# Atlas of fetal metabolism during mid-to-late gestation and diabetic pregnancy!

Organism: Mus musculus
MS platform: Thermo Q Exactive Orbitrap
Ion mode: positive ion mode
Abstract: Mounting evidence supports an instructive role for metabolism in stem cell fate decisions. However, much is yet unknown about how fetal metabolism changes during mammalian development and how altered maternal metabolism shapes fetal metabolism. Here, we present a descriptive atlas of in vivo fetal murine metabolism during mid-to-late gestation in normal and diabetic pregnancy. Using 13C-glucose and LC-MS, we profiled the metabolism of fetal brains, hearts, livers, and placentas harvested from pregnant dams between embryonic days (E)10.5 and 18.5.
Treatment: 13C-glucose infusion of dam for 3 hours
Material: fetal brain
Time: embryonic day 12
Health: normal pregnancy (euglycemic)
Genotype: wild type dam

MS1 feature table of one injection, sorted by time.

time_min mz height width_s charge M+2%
0.30 234.1140 6.7e3 61 - -
0.36 400.8851 5.4e3 64 - -
0.36 258.2047 4.9e3 24 - -
0.47 424.3606 5.3e3 61 - -
0.47 645.1225 5.1e3 34 - -
0.47 241.1432 4.3e3 14 - -
0.58 91.0543 5.8e3 44 - -
0.58 142.9474 4.6e3 48 - -
0.64 186.9432 5.1e3 48 - -
0.64 257.0981 4.4e3 30 - -
0.69 239.1477 6.7e3 41 - -
0.69 240.1345 6.1e3 30 - -
0.69 231.1579 5.7e3 31 - -
0.69 405.2205 5.0e3 27 - -
0.69 234.9166 4.4e3 37 - -
0.75 421.1708 5.4e3 37 - -
0.81 194.1528 7.3e3 37 - -
0.81 229.1255 5.8e3 44 - -
0.81 137.0242 5.0e3 27 - -
0.81 215.1377 5.0e3 54 - -
0.81 173.1277 4.5e3 44 - -
0.86 212.0590 6.0e4 44 - -
0.86 371.3132 5.7e3 41 - -
0.86 421.1974 5.2e3 58 - -
0.86 254.1484 4.9e3 44 - -
0.86 139.0747 4.9e3 27 - -
0.86 150.0906 4.2e3 24 - -
0.86 222.1685 4.1e3 27 - -
0.92 212.1342 8.9e3 34 - -
0.92 155.0694 4.6e3 34 - -
0.97 212.0899 1.3e5 44 - -
0.97 162.1116 5.7e3 48 - -
0.97 216.1948 5.2e3 27 - -
0.97 317.1522 5.2e3 41 - -
0.97 134.0442 4.9e3 24 - -
0.97 240.1216 4.6e3 27 - -
0.97 260.1477 4.4e3 30 - -
0.97 452.3917 4.2e3 41 - -
1.09 205.1173 5.7e3 37 - -
1.09 394.0437 5.5e3 48 - -
1.09 472.2059 5.5e3 58 - -
1.09 319.1646 4.7e3 21 - -
1.15 142.0258 5.5e3 51 - -
1.15 231.0494 4.8e3 41 - -
1.20 212.1749 2.6e4 17 - -
1.20 212.0118 2.5e4 10 - -
1.20 212.1139 2.0e4 20 - -
1.20 383.2020 4.2e3 30 - -
1.42 734.4939 1.7e5 17 - -
1.47 862.6261 2.3e5 23 - -
1.47 776.2280 2.2e5 14 - -
1.47 70.9254 2.1e5 11 - -
1.47 860.6125 2.0e5 14 - -
1.51 776.5785 2.4e5 14 - -
1.51 78.2792 2.3e5 17 - -
1.51 408.3662 2.2e5 19 - -
1.51 102.0628 2.2e5 14 - -
1.51 740.5793 2.1e5 19 - -
1.51 89.6176 2.0e5 14 - -
1.51 81.6177 1.9e5 19 - -
1.51 90.0655 1.7e5 11 - -
1.56 617.5945 2.3e5 20 - -
1.56 526.4290 2.1e5 11 - -
1.56 362.7569 2.0e5 20 - -
1.56 433.3763 1.8e5 17 - -
1.60 297.2408 2.4e5 34 - -
1.60 393.2132 2.1e5 23 - -
1.60 702.5355 2.1e5 26 - -
1.60 320.3145 1.8e5 11 - -
1.65 70.8195 2.3e5 28 - -
1.65 81.0691 1.9e5 26 - -
1.65 240.2308 1.6e5 37 - -
1.70 561.3868 2.4e5 20 - -
1.70 272.1842 2.3e5 26 - -
1.70 105.0692 2.0e5 26 - -
1.70 577.5639 1.7e5 17 - -
1.74 336.2466 2.3e5 26 - -
1.74 332.2331 2.3e5 14 - -
1.74 526.2905 2.1e5 23 - -
1.79 325.3195 2.3e5 42 - -
1.79 133.1005 2.2e5 28 - -
1.79 324.2152 2.0e5 15 - -
1.79 255.1577 1.5e5 20 - -
1.84 244.1898 1.8e5 14 - -
1.84 181.1213 1.7e5 20 - -
1.89 332.2776 1.7e5 14 - -
1.89 741.5217 1.5e5 17 - -
1.89 742.6332 1.4e5 17 - -
1.94 185.1276 2.0e5 23 - -
1.94 219.1117 1.5e5 11 - -
1.98 226.1426 2.2e5 20 - -
1.98 242.1374 2.0e5 11 - -
2.03 301.1267 2.1e5 24 - -
2.03 327.3352 1.7e5 33 - -
2.03 194.1167 1.4e5 315 - -
2.03 192.1443 1.1e5 27 - -
2.07 282.2379 2.1e5 14 - -
2.07 590.3573 1.4e5 37 - -
2.12 146.1168 1.8e5 27 - -
2.12 304.2100 1.2e5 53 - -
2.12 383.3250 8.7e4 40 - -
2.12 311.3040 6.8e4 25 - -
2.18 401.3357 1.4e5 18 - -
2.18 469.3976 1.4e5 28 - -
2.18 162.1117 1.2e5 37 - -
2.18 348.3088 1.1e5 25 - -
2.18 197.0927 7.4e4 25 - -
2.23 173.1277 1.6e5 25 - -
2.23 210.1091 1.3e5 47 - -
2.23 400.2420 1.1e5 239 - -
2.23 314.3227 1.0e5 25 - -
2.23 353.2644 9.4e4 31 - -
2.23 201.1910 8.7e4 19 - -
2.23 136.0209 8.1e4 301 - -
2.23 172.0960 7.1e4 65 - -
2.23 159.1121 6.5e4 159 - -
2.23 172.1687 5.5e4 22 - -
2.28 282.3171 1.1e5 16 - -
2.28 579.3656 8.8e4 22 - -
2.28 303.1122 8.5e4 31 - -
2.28 125.0705 8.4e4 25 - -
2.28 100.0756 8.1e4 28 - -
2.28 257.1480 6.3e4 146 - -
2.33 192.0680 1.8e5 53 - -
2.33 136.0610 9.6e4 35 - -
2.33 386.3438 8.3e4 38 - -
2.33 146.0716 8.3e4 41 - -
2.33 155.0808 8.1e4 44 - -
2.33 120.0553 7.6e4 22 - -
2.33 71.0851 5.4e4 19 - -
2.38 86.0602 7.0e4 159 - -
2.38 190.0490 5.3e4 111 - -
2.38 380.0850 5.3e4 47 - -
2.38 132.1014 4.1e4 35 - -
2.43 301.1054 9.7e4 31 - -
2.43 145.0682 4.7e4 38 - -
2.43 618.3213 4.0e4 22 - -
2.49 207.1231 3.9e4 112 - -
2.49 518.3371 2.8e4 28 - -
2.54 146.9796 1.6e5 35 - -
2.54 223.1165 1.2e5 41 - -
2.54 240.1416 1.0e5 130 - -
2.54 404.3250 9.3e4 19 - -
2.54 383.2153 6.1e4 140 - -
2.54 224.1845 3.7e4 134 - -
2.54 127.0498 3.5e4 35 - -
2.54 179.0629 3.1e4 216 - -
2.54 214.2518 2.5e4 19 - -
2.59 262.0227 8.9e4 41 - -
2.59 124.0520 4.7e4 28 - -
2.59 210.1329 2.8e4 25 - -
2.64 204.1221 1.6e5 63 - -
2.64 244.2622 9.9e4 60 - -
2.64 247.1721 8.4e4 47 - -
2.64 130.0858 7.7e4 60 - -
2.64 509.1823 6.9e4 38 - -
2.64 161.0913 4.8e4 38 - -
2.64 635.3286 3.9e4 19 - -
2.64 154.0491 3.8e4 32 - -
2.64 167.0920 3.4e4 35 - -
2.64 235.1165 3.4e4 125 - -
2.64 354.2830 2.8e4 178 - -
2.64 262.1284 2.7e4 16 - -
2.64 176.0368 2.7e4 47 - -
2.64 304.2983 2.6e4 48 - -
2.70 176.1273 1.1e5 38 - -
2.70 250.0921 9.5e4 35 - -
2.70 291.1899 7.4e4 44 - -
2.70 282.2469 6.8e4 25 - -
2.70 102.0549 5.2e4 32 - -
2.70 147.0758 4.6e4 32 - -
2.70 150.0576 4.0e4 32 - -
2.70 189.1226 3.6e4 60 - -
2.70 231.1330 2.5e4 44 - -
2.75 247.1101 4.8e4 28 - -
2.75 128.9530 2.4e4 51 - -
2.75 397.2693 1.9e4 16 - -
2.80 234.1325 1.1e5 60 - -
2.80 212.0617 8.6e4 47 - -
2.80 116.0704 7.6e4 143 - -
2.80 170.0917 4.9e4 38 - -
2.80 124.0389 3.5e4 67 - -
2.80 157.0965 2.2e4 112 - -
2.80 138.0544 1.8e4 32 - -
2.85 212.0858 8.4e4 112 - -
2.85 139.0496 5.9e4 89 - -
2.85 232.1438 4.9e4 41 - -
2.85 139.0747 4.1e4 51 - -
2.85 233.1508 2.8e4 48 - -
2.85 198.1116 2.1e4 105 - -
2.85 279.1326 1.8e4 63 - -
2.91 213.0933 5.4e4 104 - -
2.91 232.1166 4.7e4 25 - -
2.91 232.1649 4.2e4 25 - -
2.91 212.0120 3.5e4 41 - -
2.91 173.0800 3.2e4 89 - -
2.91 85.0278 2.6e4 44 - -
2.91 148.1325 2.6e4 35 - -
2.91 143.0809 2.3e4 63 - -
2.91 217.1788 2.3e4 109 - -
